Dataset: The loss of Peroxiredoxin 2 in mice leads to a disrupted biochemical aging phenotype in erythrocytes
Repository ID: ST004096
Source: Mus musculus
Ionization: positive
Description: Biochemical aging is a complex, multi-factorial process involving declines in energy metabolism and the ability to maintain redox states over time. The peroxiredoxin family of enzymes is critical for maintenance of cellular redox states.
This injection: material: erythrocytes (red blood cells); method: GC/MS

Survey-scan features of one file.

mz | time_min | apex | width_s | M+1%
131.3 | 14.54 | 6.9e4 | 2 | -
356.0 | 14.54 | 6.5e4 | 2 | -
205.1 | 14.54 | 1.6e5 | 6 | -
401.2 | 14.55 | 7.2e4 | 1 | -
315.2 | 14.55 | 7.2e4 | 2 | -
339.8 | 14.55 | 6.9e4 | 2 | -
223.2 | 14.55 | 6.6e4 | 2 | -
134.6 | 14.55 | 1.2e5 | 2 | -
169.1 | 14.56 | 1.2e5 | 2 | -
249.1 | 14.56 | 9.0e4 | 2 | -
220.1 | 14.56 | 7.9e4 | 3 | -
115.0 | 14.56 | 6.6e4 | 3 | -
279.3 | 14.56 | 7.3e4 | 5 | -
57.1 | 14.57 | 7.8e4 | 3 | -
190.6 | 14.57 | 1.5e5 | 2 | -
280.4 | 14.58 | 1.3e5 | 6 | -
131.2 | 14.58 | 9.9e4 | 2 | -
415.1 | 14.58 | 1.1e5 | 2 | -
355.0 | 14.59 | 1.2e5 | 2 | -
398.8 | 14.59 | 6.7e4 | 1 | -
177.1 | 14.59 | 8.8e4 | 5 | -
165.1 | 14.59 | 6.5e4 | 3 | -
72.4 | 14.60 | 3.3e5 | 5 | -
162.9 | 14.60 | 8.5e4 | 4 | -
250.1 | 14.60 | 7.3e4 | 1 | -
317.0 | 14.60 | 7.0e4 | 1 | -
176.1 | 14.60 | 6.7e4 | 2 | -
327.2 | 14.61 | 1.4e5 | 4 | -
324.8 | 14.61 | 1.1e5 | 1 | -
429.2 | 14.61 | 1.2e5 | 2 | -
81.1 | 14.61 | 1.0e5 | 1 | -
253.2 | 14.61 | 7.7e4 | 2 | -
192.7 | 14.62 | 1.5e5 | 2 | -
135.3 | 14.62 | 1.1e5 | 2 | -
57.1 | 14.62 | 6.8e4 | 3 | -
238.9 | 14.62 | 6.7e4 | 1 | -
343.1 | 14.64 | 1.4e5 | 5 | -
339.1 | 14.64 | 8.1e4 | 2 | -
117.2 | 14.64 | 9.1e4 | 2 | -
222.4 | 14.65 | 1.1e5 | 2 | -
